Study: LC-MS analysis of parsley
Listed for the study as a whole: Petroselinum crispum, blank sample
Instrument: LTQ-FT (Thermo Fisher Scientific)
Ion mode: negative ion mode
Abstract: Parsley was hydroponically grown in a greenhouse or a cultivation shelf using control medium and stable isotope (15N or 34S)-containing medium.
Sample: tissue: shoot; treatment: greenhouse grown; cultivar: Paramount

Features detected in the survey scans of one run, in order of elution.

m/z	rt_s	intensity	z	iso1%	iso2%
969.2306	3167	1.8e4	1	47	-
1207.2783	3169	6.2e4	1	64	24
527.2438	3169	5.8e4	1	26	-
559.1463	3169	4.1e4	2	53	-
603.1358	3169	3.7e4	2	67	-
677.1721	3169	1.7e4	-	-	-
709.1617	3171	4.9e4	1	30	-
581.1412	3171	3.3e4	2	56	-
713.3026	3171	2.1e4	1	35	-
581.6039	3171	1.8e4	-	-	-
699.2500	3174	4.0e4	1	31	-
383.1351	3174	4.0e4	1	19	-
781.1975	3176	5.3e4	1	49	12
577.2872	3176	3.0e4	1	25	-
651.1471	3176	1.7e4	1	19	-
791.2033	3178	8.9e4	1	41	9
747.2140	3178	2.6e4	1	27	-
687.2864	3181	4.1e4	1	34	-
553.2144	3181	3.5e4	1	22	-
1145.3357	3181	1.9e4	1	50	-
509.2244	3181	1.9e4	1	29	-
567.1722	3183	2.7e4	1	28	-
413.1456	3185	5.5e4	1	19	-
607.1671	3188	2.2e4	1	28	-
695.1827	3188	1.8e4	1	38	-
721.1618	3190	5.2e4	1	30	9
471.1300	3190	3.6e4	1	25	-
681.1672	3197	2.7e4	1	31	-
685.3803	3197	2.6e4	1	36	-
603.2663	3197	2.1e4	1	28	-
661.2709	3197	2.0e4	-	-	-
737.2297	3199	2.7e4	1	39	12
749.2293	3202	3.8e4	1	27	-
423.2239	3202	2.2e4	1	23	-
863.3344	3209	2.8e4	1	40	12
381.1194	3209	2.7e4	1	20	-
873.3391	3209	2.5e4	1	47	-
1085.3139	3209	2.1e4	1	58	19
941.2717	3209	1.9e4	1	48	29
654.3421	3209	1.8e4	-	-	-
781.1980	3209	1.8e4	-	-	-
631.2411	3211	2.3e4	1	31	-
1097.3712	3211	1.8e4	1	53	15
719.2190	3215	2.3e4	1	33	-
653.3385	3218	6.4e4	-	-	-
855.1988	3218	1.9e4	1	36	-
775.3023	3220	8.3e4	1	31	8
883.2291	3220	5.8e4	1	44	12
849.2460	3220	3.6e4	1	37	-
1027.2716	3223	5.7e4	1	54	19
1267.3004	3232	4.0e4	1	69	27
917.2513	3232	1.9e4	1	48	-
1283.2948	3232	1.8e4	1	61	34
771.3801	3235	3.0e4	1	41	-
825.1879	3235	2.3e4	1	47	-
1057.3771	3237	2.5e4	1	49	-
969.2302	3239	7.4e4	1	52	15
685.3802	3244	4.4e4	1	34	6
573.2557	3244	4.1e4	1	28	-
662.2747	3244	2.9e4	1	30	-
631.1669	3246	4.2e4	1	31	-
471.1300	3246	3.4e4	1	26	-
481.2294	3249	3.5e4	1	19	-
537.1616	3251	6.7e4	1	26	-
775.3025	3251	3.1e4	1	31	-
1117.5430	3254	5.1e4	1	51	20
1041.4177	3254	2.6e4	1	63	22
863.3340	3256	6.8e4	1	39	10
803.2036	3256	5.8e4	1	35	7
995.4126	3256	3.3e4	1	54	17
573.1255	3258	3.1e4	1	33	-
877.2769	3258	2.9e4	1	49	13
921.3187	3258	1.8e4	1	56	18
739.3389	3261	5.8e4	1	36	9
795.1772	3261	4.5e4	1	42	10
617.2619	3261	3.9e4	1	37	-
721.1773	3261	2.2e4	1	39	-
529.1356	3261	2.1e4	1	37	-
1307.3097	3263	2.7e4	1	66	38
635.1618	3265	3.0e4	-	-	-
829.3491	3265	2.0e4	1	46	-
813.2240	3265	1.9e4	1	47	-
733.2349	3267	2.6e4	1	36	-
1087.5327	3267	1.7e4	1	62	26
587.1411	3270	2.2e4	1	32	-
593.1697	3272	2.8e4	2	59	-
919.3034	3272	2.6e4	1	55	-
805.1942	3272	2.5e4	-	-	-
1231.3362	3272	2.1e4	1	63	29
579.2299	3274	8.6e4	1	28	4
535.2399	3274	4.9e4	1	26	-
593.1304	3274	4.7e4	1	39	-
403.1978	3274	3.0e4	1	24	-
993.3609	3276	2.5e4	1	60	23
679.1879	3276	2.3e4	1	32	12
743.2189	3279	1.9e4	1	37	-
651.3230	3281	4.6e4	1	35	-
997.3345	3281	3.1e4	1	58	-
951.3279	3284	8.1e4	1	47	15
625.2138	3284	3.6e4	1	27	-
771.3803	3284	3.5e4	1	36	9
663.1565	3289	1.8e4	1	31	-
580.4071	3291	1.7e4	-	-	-
531.2815	3293	4.5e4	1	26	-
957.2301	3293	2.3e4	1	45	-
435.2240	3293	1.8e4	-	-	-
598.2809	3295	2.0e4	1	21	-
949.3338	3299	7.0e4	1	46	7
1131.3354	3299	2.1e4	1	48	30
1025.2930	3302	1.9e4	1	57	-
1095.2769	3304	6.8e4	1	62	22
1307.3090	3304	2.2e4	1	63	28
535.2763	3306	6.3e4	1	26	-
637.2139	3306	2.3e4	1	33	-
943.2665	3311	6.1e4	1	50	14
835.2294	3311	5.5e4	1	39	11
1037.4231	3314	2.3e4	1	57	16
673.2515	3314	1.7e4	1	36	-
779.2184	3316	2.4e4	1	44	-
617.2617	3318	4.2e4	1	31	6
635.1770	3323	3.8e4	1	38	8
623.1980	3323	2.3e4	1	30	-
827.4428	3330	2.1e4	1	42	-
721.1770	3335	6.9e4	1	36	9
805.2195	3335	4.7e4	1	43	11
731.1823	3335	1.7e4	2	54	-
1003.2513	3337	5.9e4	1	53	12
677.1877	3339	1.8e4	1	41	-
919.3033	3341	3.1e4	1	53	-
795.1783	3343	2.1e4	1	41	14
905.3456	3345	1.9e4	1	43	-
577.2874	3347	8.9e4	1	29	-
531.2818	3347	3.5e4	1	28	-
1211.2905	3347	2.5e4	1	76	33
781.2927	3347	2.3e4	1	36	-
662.2752	3347	2.2e4	1	33	-
1265.3227	3347	1.7e4	1	82	-
1089.4204	3349	5.1e4	1	53	24
1147.4623	3349	2.5e4	1	58	23
615.1887	3349	2.0e4	-	-	-
581.6200	3349	2.0e4	-	-	-
650.0454	3349	1.8e4	-	-	-
1231.3516	3352	9.2e4	1	75	28
1303.3737	3352	2.4e4	1	60	-
650.0351	3352	2.1e4	-	-	-
526.2355	3354	2.6e4	-	-	-
571.1829	3354	2.5e4	1	29	-
557.1044	3354	2.0e4	1	18	-
1173.8125	3354	1.8e4	1	23	-
480.4760	3354	1.8e4	-	-	-
899.2466	3354	1.7e4	1	51	-
615.1573	3356	4.6e4	-	-	-
581.6278	3356	2.9e4	-	-	-
557.1436	3356	2.6e4	-	-	-
650.0527	3356	2.5e4	-	-	-
1144.2894	3356	2.5e4	2	110	-
557.1090	3356	2.3e4	1	16	-
613.9341	3356	2.2e4	-	-	-
690.6727	3356	2.0e4	-	-	-
736.7161	3356	1.8e4	-	-	-
469.1511	3358	8.3e4	1	25	-
349.0934	3358	5.8e4	1	15	-
163.0399	3358	2.4e4	-	-	-
739.2096	3358	2.0e4	1	37	-
690.6609	3358	1.8e4	-	-	-
613.9236	3358	1.7e4	-	-	-
1207.2785	3360	7.4e4	1	60	29
557.1180	3360	4.1e4	-	-	-
581.6137	3360	2.4e4	-	-	-
557.1137	3360	2.4e4	-	-	-
526.2234	3360	2.2e4	-	-	-
1139.3255	3360	2.0e4	1	51	-
1115.7704	3362	2.4e4	1	47	-
163.0403	3362	2.0e4	-	-	-
613.9398	3362	1.8e4	-	-	-
690.6804	3362	1.7e4	-	-	-
953.2729	3364	2.7e4	1	35	-
836.1989	3364	2.3e4	2	52	-
650.0423	3364	2.0e4	-	-	-
163.0405	3364	1.7e4	-	-	-
957.3037	3370	2.6e4	1	43	9
1121.2785	3372	2.0e4	1	67	-
943.2665	3374	6.5e4	1	59	15
919.3031	3377	6.2e4	1	50	17
819.2350	3377	3.8e4	1	40	11
563.1410	3382	4.9e4	-	-	-
829.2195	3384	4.7e4	1	43	-
769.2345	3384	1.8e4	1	40	-
1103.2679	3386	2.8e4	1	62	20
123.0367	3390	3.1e4	-	-	-
653.1280	3390	2.7e4	-	-	-
637.1546	3390	2.7e4	1	43	-
747.2516	3390	1.8e4	1	44	-
1295.3305	3393	2.6e4	1	65	-
1253.3321	3393	2.5e4	-	-	-
713.1501	3393	2.3e4	-	-	-
1015.3463	3393	2.0e4	1	54	-
1285.2676	3395	3.7e4	1	47	-
1269.3018	3395	2.6e4	1	88	-
1284.2602	3395	2.0e4	-	-	-
